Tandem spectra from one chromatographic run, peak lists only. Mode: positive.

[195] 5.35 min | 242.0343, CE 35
[101.9769,92] / [153.0176,115] / [154.0746,89] / [181.9965,101] / [182.9520,121] / [195.9881,414] / [201.0119,999] / [205.2520,90] / [206.1106,117] / [214.0926,154] / [218.9095,122] / [223.0626,97] / [224.0779,503] / [230.1932,90]

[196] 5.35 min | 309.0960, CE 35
[126.9275,999] / [147.0765,362] / [165.0454,337] / [203.0678,94] / [208.9499,161] / [211.1923,98] / [242.9940,131] / [251.0950,173] / [262.9662,228] / [267.0261,93] / [268.0340,137] / [273.1372,180] / [281.0024,133] / [291.0942,713]

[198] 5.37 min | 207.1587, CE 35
[68.9763,35] / [88.9732,155] / [110.8835,49] / [128.9805,205] / [132.9956,448] / [145.0329,309] / [146.9400,165] / [149.0882,29] / [151.0354,853] / [160.8450,53] / [165.1050,35] / [177.0151,33] / [179.0838,55] / [188.9877,999]

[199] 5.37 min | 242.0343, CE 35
[121.0842,32] / [127.0722,52] / [140.9962,34] / [154.0018,37] / [157.9885,36] / [163.0384,51] / [184.0307,57] / [196.1687,104] / [200.8384,999] / [205.1446,44] / [214.0253,174] / [223.0936,143] / [224.0868,268] / [224.9017,67]

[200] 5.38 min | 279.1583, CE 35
[122.9234,51] / [147.0993,39] / [148.9803,319] / [166.8761,198] / [195.1232,75] / [200.9345,85] / [204.7856,999] / [221.0988,77] / [225.2073,43] / [233.0509,322] / [234.9626,52] / [237.9971,263] / [251.1842,221] / [261.0413,824]

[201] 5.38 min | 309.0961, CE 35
[127.0154,999] / [147.0643,318] / [165.1303,439] / [196.9427,141] / [199.1749,118] / [203.1461,113] / [243.1249,194] / [244.9739,109] / [251.1417,122] / [262.9922,262] / [267.8722,147] / [273.0301,155] / [281.1234,129] / [291.1931,824]

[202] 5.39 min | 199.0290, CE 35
[80.9525,513] / [82.9221,942] / [92.9854,359] / [94.9698,419] / [96.9034,999] / [99.9978,318] / [106.9701,537] / [110.9982,487] / [114.0212,320] / [121.0726,535] / [128.0537,270] / [157.9677,424] / [163.0419,243] / [181.1288,513]

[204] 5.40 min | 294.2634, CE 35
[118.9764,10] / [173.0067,16] / [176.8841,17] / [234.9362,16] / [238.2487,12] / [249.0999,999] / [252.9314,71] / [258.2180,11] / [267.0420,12] / [275.9835,121] / [277.1412,51]

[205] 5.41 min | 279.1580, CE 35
[109.0834,51] / [130.9394,68] / [135.0339,47] / [148.9688,519] / [166.9898,244] / [173.1539,84] / [201.1702,112] / [203.1958,66] / [204.9955,999] / [223.0562,85] / [233.0118,162] / [236.9745,219] / [237.9941,160] / [261.1321,534]

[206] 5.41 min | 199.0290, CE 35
[81.0148,447] / [82.9389,999] / [93.0251,434] / [95.0192,409] / [97.0453,893] / [100.0982,377] / [106.9781,565] / [111.0125,529] / [114.0274,343] / [120.9311,522] / [128.0255,302] / [157.9836,563] / [163.1494,244] / [181.0520,595]

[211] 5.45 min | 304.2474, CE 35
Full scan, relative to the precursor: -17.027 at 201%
[152.0379,26] / [203.1480,67] / [218.9648,54] / [241.0679,43] / [257.8722,81] / [259.0766,138] / [260.0550,45] / [262.8900,999] / [263.9227,176] / [275.9037,73] / [283.9686,43] / [286.2529,270] / [287.0023,224] / [292.0898,122]

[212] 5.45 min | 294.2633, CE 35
[114.9662,16] / [172.9326,19] / [175.1940,14] / [177.0385,28] / [213.1486,18] / [230.2641,13] / [248.9922,999] / [249.9877,13] / [252.8780,69] / [253.7754,11] / [267.0065,18] / [270.8000,10] / [276.1617,86] / [277.0838,39]

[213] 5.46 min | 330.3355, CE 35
[101.9979,33] / [106.0051,48] / [176.9450,11] / [253.0005,29] / [267.1584,26] / [271.1073,27] / [276.2056,13] / [283.9172,28] / [286.3241,65] / [287.7997,37] / [289.0053,79] / [302.0327,12] / [312.3702,999]

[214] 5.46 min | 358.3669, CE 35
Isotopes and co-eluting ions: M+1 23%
[106.0199,42] / [164.8104,19] / [187.2085,26] / [216.0131,11] / [253.0746,13] / [283.1952,13] / [299.1217,27] / [300.2222,16] / [313.0837,120] / [314.2039,39] / [318.0151,72] / [341.3481,999] / [343.3896,11]

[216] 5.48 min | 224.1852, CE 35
[164.0713,19] / [164.9328,33] / [178.0641,102] / [180.0830,11] / [182.8609,999] / [200.8530,43] / [206.1005,91] / [207.0614,651] / [208.1053,61]

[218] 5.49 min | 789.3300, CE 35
[521.1338,996] / [695.6837,808] / [761.0399,999]

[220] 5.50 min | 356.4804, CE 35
[181.8674,65] / [238.0661,64] / [252.9612,95] / [255.0393,59] / [275.9478,95] / [293.3115,63] / [296.2734,243] / [297.1965,99] / [311.2863,180] / [314.7189,999] / [321.0838,261] / [332.7359,137] / [339.3125,198] / [340.1874,100]

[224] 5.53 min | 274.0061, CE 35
[149.0370,280] / [163.2144,450] / [195.1990,160] / [203.1870,240] / [211.2463,146] / [217.0785,233] / [229.0371,416] / [231.2557,167] / [232.0804,256] / [233.0861,567] / [255.2002,983] / [256.0609,999] / [256.9200,227] / [259.2339,229]

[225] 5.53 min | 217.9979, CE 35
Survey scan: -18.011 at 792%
[156.9642,73] / [171.0047,95] / [172.0047,691] / [172.9902,362] / [174.0097,305] / [175.0766,71] / [176.8840,998] / [189.1130,194] / [190.0327,248] / [194.9689,75] / [199.9466,999] / [200.9920,131] / [202.0891,566] / [203.0509,219]

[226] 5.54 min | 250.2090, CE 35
[115.0155,198] / [115.9447,117] / [117.0530,104] / [117.9675,95] / [136.0965,76] / [165.0352,74] / [174.1158,857] / [176.1314,111] / [204.0297,225] / [208.8897,999] / [222.0016,118] / [226.8483,139] / [232.0596,269] / [233.0650,229]

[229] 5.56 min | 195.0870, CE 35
[88.9625,73] / [109.9848,31] / [110.9819,17] / [132.8945,74] / [135.1178,18] / [138.0336,999] / [149.0849,35] / [151.0800,63] / [152.8713,37] / [153.9400,34] / [159.0188,19] / [163.0232,22] / [167.0377,49] / [176.9994,263]

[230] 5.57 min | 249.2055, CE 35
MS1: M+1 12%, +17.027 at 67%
[100.9293,87] / [114.9699,146] / [115.8585,141] / [117.0055,84] / [136.0209,130] / [159.9383,100] / [172.8870,483] / [174.0663,760] / [180.0318,163] / [204.0173,358] / [208.9077,999] / [222.0947,148] / [232.0148,600] / [233.0855,166]

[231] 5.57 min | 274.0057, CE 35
[93.9811,168] / [135.1410,266] / [146.9416,239] / [158.9786,151] / [163.1676,231] / [164.2037,163] / [195.1274,145] / [212.9683,256] / [227.2573,260] / [228.0764,430] / [232.8624,859] / [255.2585,999] / [256.2092,817] / [256.9586,203]

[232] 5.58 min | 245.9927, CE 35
[187.0711,131] / [188.0671,139] / [200.1127,189] / [202.9469,372] / [204.0666,209] / [204.8821,999] / [209.1359,177] / [215.1713,206] / [217.0169,213] / [218.1163,319] / [222.9445,225] / [227.2367,827] / [228.1334,571] / [229.0767,634]

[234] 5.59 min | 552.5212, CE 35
[181.1026,375] / [233.2451,302] / [310.3283,326] / [434.8655,590] / [461.9545,325] / [496.0916,566] / [505.8034,521] / [507.3461,890] / [528.2790,521] / [535.2119,999] / [536.5499,772]

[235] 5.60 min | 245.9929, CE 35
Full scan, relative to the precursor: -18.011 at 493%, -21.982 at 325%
[111.0372,93] / [123.0482,115] / [127.0997,94] / [144.9827,89] / [189.1409,154] / [198.9956,112] / [202.9117,180] / [204.2428,253] / [204.9418,999] / [217.1279,129] / [218.1997,213] / [227.1156,578] / [228.1225,805] / [229.0869,413]

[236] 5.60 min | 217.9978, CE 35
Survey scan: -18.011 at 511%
[138.9594,102] / [171.0590,96] / [171.9894,722] / [173.0525,202] / [173.9638,307] / [175.0647,134] / [176.8768,766] / [189.1662,136] / [190.0208,101] / [199.1514,337] / [199.8946,999] / [200.9710,92] / [202.0049,395] / [203.0033,136]

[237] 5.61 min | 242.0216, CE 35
[135.1081,67] / [162.1763,93] / [163.9911,118] / [171.1356,129] / [182.0322,152] / [183.0676,160] / [195.9758,222] / [200.8184,999] / [213.1878,62] / [214.1356,120] / [219.1231,57] / [223.1869,313] / [224.0963,894] / [225.1753,72]

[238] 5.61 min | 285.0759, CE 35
[123.0486,162] / [124.9538,139] / [146.9963,185] / [155.0715,131] / [187.0303,107] / [223.0157,260] / [238.9698,341] / [242.1505,128] / [243.2696,432] / [244.0454,395] / [257.0688,162] / [267.1086,652] / [270.0065,999] / [271.1110,149]

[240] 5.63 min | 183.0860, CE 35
[68.9720,16] / [98.9263,11] / [104.9006,13] / [111.0340,19] / [123.0549,35] / [129.0005,52] / [139.0033,10] / [141.8489,999] / [147.0026,269] / [154.9452,12] / [164.9449,446]

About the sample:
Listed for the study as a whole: Petroselinum crispum, blank sample
Mass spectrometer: LTQ-FT (Thermo Fisher Scientific)
This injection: organism: Petroselinum crispum; tissue: shoot; treatment: greenhouse grown, 15N labeled; cultivar: Paramount
Study: LC-MS analysis of parsley
Repository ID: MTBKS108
